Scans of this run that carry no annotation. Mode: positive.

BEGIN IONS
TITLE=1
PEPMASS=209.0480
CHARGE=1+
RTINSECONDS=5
93.0985 150
128.0820 149
142.9660 180
185.9285 190
203.9384 999
END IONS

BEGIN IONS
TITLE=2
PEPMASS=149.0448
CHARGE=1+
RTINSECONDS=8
65.0389 95
65.8858 93
73.0473 423
75.0267 344
90.9741 96
91.0577 999
93.0374 426
115.9703 266
116.9658 86
121.0285 393
121.0391 130
133.0148 118
138.9863 128
143.9762 97
149.0445 555
END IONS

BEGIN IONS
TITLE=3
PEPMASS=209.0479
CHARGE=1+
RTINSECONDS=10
96.9479 169
142.9654 209
201.9881 183
203.9389 999
209.0476 421
END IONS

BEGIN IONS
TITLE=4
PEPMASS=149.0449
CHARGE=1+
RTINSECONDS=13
65.0391 224
73.0471 416
75.0266 259
83.8827 85
91.0579 999
93.0373 550
112.8797 76
115.9699 265
121.0286 445
138.9860 129
143.8919 103
149.0444 565
END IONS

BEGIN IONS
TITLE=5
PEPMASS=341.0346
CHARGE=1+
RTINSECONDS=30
69.0342 61
91.0575 42
130.9819 414
180.9968 73
199.0080 999
222.0238 31
222.0434 32
227.0030 242
END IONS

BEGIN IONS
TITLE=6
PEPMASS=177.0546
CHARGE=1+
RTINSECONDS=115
55.0186 42
59.0496 185
77.0317 41
79.0547 50
91.0545 146
93.0701 135
103.0541 79
105.0697 177
107.0491 185
117.0699 90
121.0289 273
121.0652 241
131.0488 170
131.0853 141
133.0650 63
135.0435 60
149.0228 55
149.0597 710
149.0958 89
150.1492 45
159.0437 76
159.0798 51
159.1169 87
177.0529 999
END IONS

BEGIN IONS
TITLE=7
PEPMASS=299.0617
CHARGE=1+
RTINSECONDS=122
86.0966 65
116.0706 41
140.0704 32
185.0710 56
211.0864 124
223.0865 365
249.1019 130
267.0799 32
267.1127 999
281.0514 42
283.0301 84
285.0270 58
299.0622 482
END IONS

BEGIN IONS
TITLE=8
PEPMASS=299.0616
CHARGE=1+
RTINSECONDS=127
70.0658 38
86.0970 49
116.0710 94
185.0712 56
197.0706 33
211.0865 91
223.0865 345
249.1020 114
267.1126 999
299.0614 131
END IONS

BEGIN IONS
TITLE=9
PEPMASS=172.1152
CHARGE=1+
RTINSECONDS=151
61.0111 86
75.0266 381
79.0215 137
93.0370 999
95.0163 47
107.0526 72
116.0527 36
121.0681 874
139.0782 39
144.0813 69
149.0993 205
172.1144 34
END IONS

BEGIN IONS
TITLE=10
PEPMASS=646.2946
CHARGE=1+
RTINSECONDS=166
140.0678 62
154.0846 57
155.0316 47
253.1523 264
254.1000 185
268.1149 217
303.3181 32
367.1837 999
END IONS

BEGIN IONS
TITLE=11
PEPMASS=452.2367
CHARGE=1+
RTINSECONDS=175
138.0526 167
220.7852 134
224.0886 109
237.1203 68
323.1572 360
337.1731 66
420.1450 44
420.2099 999
434.2264 109
452.2366 44
END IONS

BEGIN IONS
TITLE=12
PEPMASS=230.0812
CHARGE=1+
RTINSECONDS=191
129.0700 105
156.0808 999
184.0757 595
212.0705 302
230.0812 33
END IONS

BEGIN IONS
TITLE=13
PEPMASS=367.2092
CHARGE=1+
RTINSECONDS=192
59.0498 137
74.0971 44
86.0968 94
146.1219 35
205.0862 278
213.0651 62
222.1139 38
280.2654 39
303.3264 53
367.2099 999
END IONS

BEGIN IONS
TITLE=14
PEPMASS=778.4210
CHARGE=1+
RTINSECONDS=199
138.0525 67
154.0838 99
155.0311 36
224.0891 32
237.1203 30
267.1680 249
268.1153 367
277.1519 36
307.1276 120
323.1574 275
381.1993 939
420.2101 999
END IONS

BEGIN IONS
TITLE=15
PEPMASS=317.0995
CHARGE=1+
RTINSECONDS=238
169.0473 150
259.0866 71
271.1446 79
273.1021 47
317.0976 999
END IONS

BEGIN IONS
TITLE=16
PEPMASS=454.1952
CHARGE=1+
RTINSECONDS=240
86.0968 111
98.0218 15
182.1171 15
198.0905 19
216.1016 21
228.1237 34
267.1317 14
284.0887 67
341.6574 15
351.1675 337
379.1613 21
397.1736 105
436.2708 15
454.1947 999
END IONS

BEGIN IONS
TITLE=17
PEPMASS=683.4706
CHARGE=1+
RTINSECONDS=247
70.0658 56
86.0967 43
160.0061 36
218.7669 251
231.1080 68
317.1946 41
333.2666 39
334.7349 38
335.2054 107
353.2290 999
371.2253 82
END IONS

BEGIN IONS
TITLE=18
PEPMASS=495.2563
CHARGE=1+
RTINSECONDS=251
55.0270 41
55.0301 25
70.0658 15
77.9008 13
86.0968 32
109.0674 12
169.0471 21
223.7596 38
263.0808 101
281.0918 52
309.0867 122
309.1303 75
350.1128 68
362.1033 15
362.1506 53
382.2047 17
405.0562 14
421.2204 26
433.2543 29
495.2560 999
END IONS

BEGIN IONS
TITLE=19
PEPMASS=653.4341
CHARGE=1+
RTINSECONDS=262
86.0970 23
182.1178 22
219.2380 59
219.2648 97
259.1154 39
302.8230 18
303.3239 26
398.2160 148
439.8968 19
454.3131 340
497.8744 20
524.3207 65
620.4157 64
621.4054 89
653.4340 999
END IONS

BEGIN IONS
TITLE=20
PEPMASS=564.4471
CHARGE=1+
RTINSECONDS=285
57.0706 144
74.0970 999
260.8640 56
288.1649 68
303.3235 174
END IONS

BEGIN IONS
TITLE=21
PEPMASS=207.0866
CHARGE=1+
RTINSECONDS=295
151.0241 106
153.0034 43
155.0190 165
169.0346 999
171.0138 453
179.0557 41
183.0502 43
197.0659 481
199.0452 100
END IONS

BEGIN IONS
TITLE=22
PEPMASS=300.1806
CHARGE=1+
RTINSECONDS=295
133.0645 73
134.0680 134
153.0029 96
155.0188 508
156.9978 302
165.0395 129
169.0345 461
171.0138 950
172.9024 51
172.9927 216
179.0547 141
181.0341 137
183.0500 367
197.0661 460
199.0450 525
207.0865 213
209.0664 85
211.0820 129
225.0969 730
227.0763 639
235.1182 178
253.1283 999
END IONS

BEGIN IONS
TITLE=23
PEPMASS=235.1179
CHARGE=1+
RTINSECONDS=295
137.0084 37
151.0240 136
153.0033 129
155.0189 478
156.9983 132
169.0346 881
171.0138 999
172.9931 103
179.0553 100
181.0344 61
183.0502 306
185.0294 63
197.0659 876
199.0450 514
207.0865 76
211.0814 50
225.0970 844
227.0763 314
END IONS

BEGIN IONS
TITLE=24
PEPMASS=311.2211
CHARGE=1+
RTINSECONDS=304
69.0700 45
149.0597 999
186.0910 75
267.1503 106
296.2038 66
END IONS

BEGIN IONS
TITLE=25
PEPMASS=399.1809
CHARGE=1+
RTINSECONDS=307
71.0862 73
89.8867 39
101.0598 61
111.0437 48
129.0549 43
156.1010 38
177.1077 34
195.0993 999
301.2137 125
303.3123 60
303.3458 69
317.2091 52
319.2231 143
335.2173 198
399.1789 51
END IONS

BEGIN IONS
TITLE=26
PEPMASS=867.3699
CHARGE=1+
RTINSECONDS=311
90.9928 51
218.8916 223
218.9190 235
265.3191 65
437.1945 427
438.1967 135
453.1679 999
599.4252 61
END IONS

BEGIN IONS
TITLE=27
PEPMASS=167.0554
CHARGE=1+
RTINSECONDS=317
52.8956 642
93.0703 701
95.0497 920
107.0857 845
121.1017 999
167.0549 800
END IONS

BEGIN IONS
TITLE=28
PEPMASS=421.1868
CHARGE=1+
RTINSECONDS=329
52.9769 36
57.0705 51
62.0654 37
71.0864 47
212.0829 59
280.1450 208
379.1390 121
421.1864 999
END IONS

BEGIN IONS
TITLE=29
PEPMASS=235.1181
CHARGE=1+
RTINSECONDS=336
57.0707 56
81.0706 33
95.0859 61
109.1015 37
119.0855 30
151.0242 96
153.0035 99
155.0190 475
156.9983 140
169.0347 886
171.0139 999
172.9932 97
179.0557 78
179.1061 58
181.0352 41
183.0504 293
185.0296 66
197.0660 884
199.0452 496
207.0865 61
211.0822 55
225.0972 826
227.0765 330
END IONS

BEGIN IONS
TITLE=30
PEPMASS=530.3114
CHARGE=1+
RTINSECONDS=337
57.0706 106
74.0970 999
119.0856 139
END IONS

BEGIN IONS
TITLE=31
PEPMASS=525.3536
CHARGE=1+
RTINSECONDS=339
57.0801 43
67.0548 61
198.8456 56
218.8974 355
218.9233 87
257.2626 53
292.2275 129
304.2258 67
310.2381 61
322.2388 220
350.2318 674
366.2634 155
481.3273 493
507.3419 79
525.3557 999
END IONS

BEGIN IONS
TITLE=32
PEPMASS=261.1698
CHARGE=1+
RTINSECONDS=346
149.0449 57
151.0241 265
153.0034 170
155.0190 209
156.9985 61
165.0397 49
167.0554 160
169.0347 865
171.0139 649
177.0761 57
179.0555 152
181.0347 54
181.0711 145
183.0504 194
195.0867 294
197.0660 999
199.0452 492
205.1073 51
207.0866 114
209.1023 225
211.0817 57
223.1180 507
225.0972 893
227.0765 283
235.1179 54
237.1336 199
251.1492 628
253.1284 361
END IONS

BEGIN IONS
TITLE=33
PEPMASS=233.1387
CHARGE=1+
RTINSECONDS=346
149.0449 80
151.0242 163
153.0034 36
155.0190 87
167.0554 311
169.0346 999
171.0139 285
177.0762 53
179.0554 67
181.0712 69
183.0501 34
195.0867 394
197.0659 563
199.0452 91
205.1074 45
209.1024 56
223.1179 395
225.0972 243
END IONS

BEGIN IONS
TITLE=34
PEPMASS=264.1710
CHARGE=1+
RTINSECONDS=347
157.0158 225
158.0160 125
169.0524 109
170.0528 108
171.0311 788
172.0326 631
173.0106 770
174.0113 452
184.0688 124
185.0465 154
186.0487 144
197.0846 121
198.0858 230
199.0627 789
200.0641 883
201.0418 352
202.0437 346
212.1012 240
220.9091 336
225.1160 224
226.1174 530
227.0939 382
228.0963 999
229.0728 159
230.0756 211
240.1323 277
254.1486 913
256.1277 528
END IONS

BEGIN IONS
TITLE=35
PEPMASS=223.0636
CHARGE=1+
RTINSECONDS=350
57.0706 157
57.9353 94
69.0703 133
82.0659 89
91.0580 245
111.0634 94
116.9792 81
139.0587 126
149.0234 999
149.1152 143
195.1209 97
207.0334 118
209.0112 86
223.0630 460
END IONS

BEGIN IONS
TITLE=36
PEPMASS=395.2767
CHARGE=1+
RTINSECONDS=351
94.9465 73
95.0497 168
133.0650 117
218.2098 587
303.3309 105
395.2766 999
END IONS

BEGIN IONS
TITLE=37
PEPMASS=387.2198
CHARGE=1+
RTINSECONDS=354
209.0116 143
214.9858 337
218.8960 312
218.9222 158
223.0275 856
227.0219 182
229.0013 469
230.9804 108
232.9956 205
237.0428 999
243.0160 277
247.0116 105
248.9910 103
251.0580 554
253.0744 125
255.0535 184
257.0324 233
261.0274 162
265.0738 796
269.0675 130
271.0483 211
279.0901 246
285.0643 309
289.0563 110
293.1056 619
297.1008 113
313.0952 282
321.1368 280
END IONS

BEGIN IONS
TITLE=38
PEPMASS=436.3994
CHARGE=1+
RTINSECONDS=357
57.0706 100
74.0970 999
103.1270 40
134.1313 42
168.1948 38
219.1277 374
251.0759 39
303.3253 48
309.0031 39
END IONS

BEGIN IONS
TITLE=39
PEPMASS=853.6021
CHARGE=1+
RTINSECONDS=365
192.8549 35
385.2836 60
469.9267 43
607.4771 89
640.5024 701
694.5368 70
806.6012 999
853.5957 510
END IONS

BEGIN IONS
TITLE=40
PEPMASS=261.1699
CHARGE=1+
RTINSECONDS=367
151.0240 151
153.0033 83
155.0190 219
156.9986 72
167.0554 181
169.0346 940
171.0138 698
172.9931 43
177.0762 35
179.0553 98
181.0710 147
183.0503 184
185.0293 46
195.0866 288
197.0659 999
199.0452 484
205.1071 40
207.0865 75
209.1024 220
211.0812 51
223.1179 455
225.0971 862
227.0765 243
233.1385 37
235.1182 41
237.1334 188
251.1491 621
253.1284 344
END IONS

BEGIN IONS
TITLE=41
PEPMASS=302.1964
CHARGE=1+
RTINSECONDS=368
151.0241 66
153.0030 31
155.0188 100
167.0552 70
169.0347 410
171.0139 353
179.0558 62
181.0709 83
183.0516 93
195.0867 155
197.0660 603
199.0451 285
205.1079 32
207.0869 74
209.1030 150
211.0807 43
223.1178 312
225.0972 670
225.1224 37
227.0769 195
233.1394 58
235.1178 59
237.1335 197
251.1195 31
251.1492 618
253.1283 393
261.1707 74
279.1805 999
END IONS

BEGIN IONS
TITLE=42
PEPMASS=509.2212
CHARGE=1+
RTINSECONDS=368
52.9226 40
74.0971 238
75.1003 64
219.9977 100
220.0236 153
222.1482 48
274.1906 40
303.3279 45
509.2200 999
END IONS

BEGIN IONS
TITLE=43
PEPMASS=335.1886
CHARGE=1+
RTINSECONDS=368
197.0115 232
198.9906 78
211.0271 372
213.0063 377
214.9858 269
225.0428 519
227.0221 766
229.0013 999
230.9814 50
232.9962 106
239.0584 519
241.0378 387
243.0169 58
247.0117 251
248.9914 60
253.0741 231
255.0532 585
257.0325 597
267.0896 712
269.0687 84
275.0430 160
281.1055 207
283.0846 718
285.0639 126
295.1210 99
309.1365 260
311.1156 114
335.1884 469
END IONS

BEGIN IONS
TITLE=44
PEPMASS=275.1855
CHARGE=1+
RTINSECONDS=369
153.0399 167
155.0185 56
165.0395 78
167.0200 56
167.0554 242
169.0346 288
171.0139 175
181.0710 329
183.0503 218
185.0296 220
193.0707 62
195.0867 520
197.0660 344
199.0446 56
209.1022 348
211.0814 202
213.0606 135
221.1022 64
223.1179 903
225.0973 290
237.1337 300
239.1124 176
241.0923 65
251.1491 999
253.1278 60
265.1648 555
267.1438 113
275.1853 68
END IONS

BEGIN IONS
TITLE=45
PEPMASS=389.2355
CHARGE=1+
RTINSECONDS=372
211.0275 251
213.0065 250
214.9857 581
225.0429 502
227.0221 676
229.0015 745
232.9961 237
239.0586 380
241.0378 528
243.0170 525
247.0121 225
253.0742 830
255.0533 629
257.0327 788
261.0276 203
267.0897 270
269.0689 763
271.0482 205
281.1055 634
283.0846 289
285.0638 999
295.1208 391
297.1001 722
303.0744 223
311.1160 457
313.0951 903
323.1524 379
339.1470 405
END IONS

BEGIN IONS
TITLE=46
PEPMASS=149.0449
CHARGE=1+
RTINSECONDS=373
91.0577 720
93.0705 360
121.0285 999
121.0381 209
END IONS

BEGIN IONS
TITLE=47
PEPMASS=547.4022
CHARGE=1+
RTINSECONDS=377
57.0705 112
74.0970 999
250.0626 47
306.1250 101
362.1876 208
418.2499 94
474.3127 33
END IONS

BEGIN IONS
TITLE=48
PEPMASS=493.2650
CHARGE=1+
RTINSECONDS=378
254.9636 541
256.9778 231
268.9780 446
270.9940 447
282.9933 348
283.0294 294
285.0118 297
297.0087 381
297.0460 347
299.0252 466
311.0237 267
311.0613 440
313.0408 264
325.0770 356
327.0565 524
339.0923 478
353.0704 201
353.1137 305
355.0873 685
365.1078 204
367.1247 440
381.1412 620
383.1197 381
407.1539 230
409.1708 636
423.1859 268
433.2078 419
451.2178 999
END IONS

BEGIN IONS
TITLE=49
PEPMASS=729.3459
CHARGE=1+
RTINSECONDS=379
81.0361 49
82.8866 46
133.0653 45
221.2202 54
221.2462 157
579.2762 113
587.7621 46
633.3223 47
729.3456 999
END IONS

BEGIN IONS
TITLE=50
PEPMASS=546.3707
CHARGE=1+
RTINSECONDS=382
57.0707 130
57.0735 54
74.0970 999
305.0940 91
361.1548 150
417.2177 110
473.2805 88
END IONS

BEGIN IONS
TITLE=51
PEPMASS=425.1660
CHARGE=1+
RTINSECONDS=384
254.9615 297
256.9792 114
268.9783 248
270.9924 212
282.9934 309
285.0096 175
297.0090 273
299.0240 291
303.0199 87
303.3195 103
311.0252 326
313.0398 278
317.0337 63
325.0425 284
327.0568 398
331.0500 189
339.0556 217
341.0716 202
345.0678 113
353.0720 451
355.0895 576
359.0795 78
373.0993 101
381.1042 745
383.1188 999
425.1641 92
END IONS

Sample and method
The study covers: Botrytis cinerea, Bacillus subtilis
Acquired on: Q Exactive HF
Study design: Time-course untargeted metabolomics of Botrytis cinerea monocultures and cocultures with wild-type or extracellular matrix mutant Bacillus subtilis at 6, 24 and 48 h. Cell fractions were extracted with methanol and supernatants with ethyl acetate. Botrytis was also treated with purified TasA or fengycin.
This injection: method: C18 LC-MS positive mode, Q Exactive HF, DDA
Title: Botrytis-Bacillus - Interaction
Keywords: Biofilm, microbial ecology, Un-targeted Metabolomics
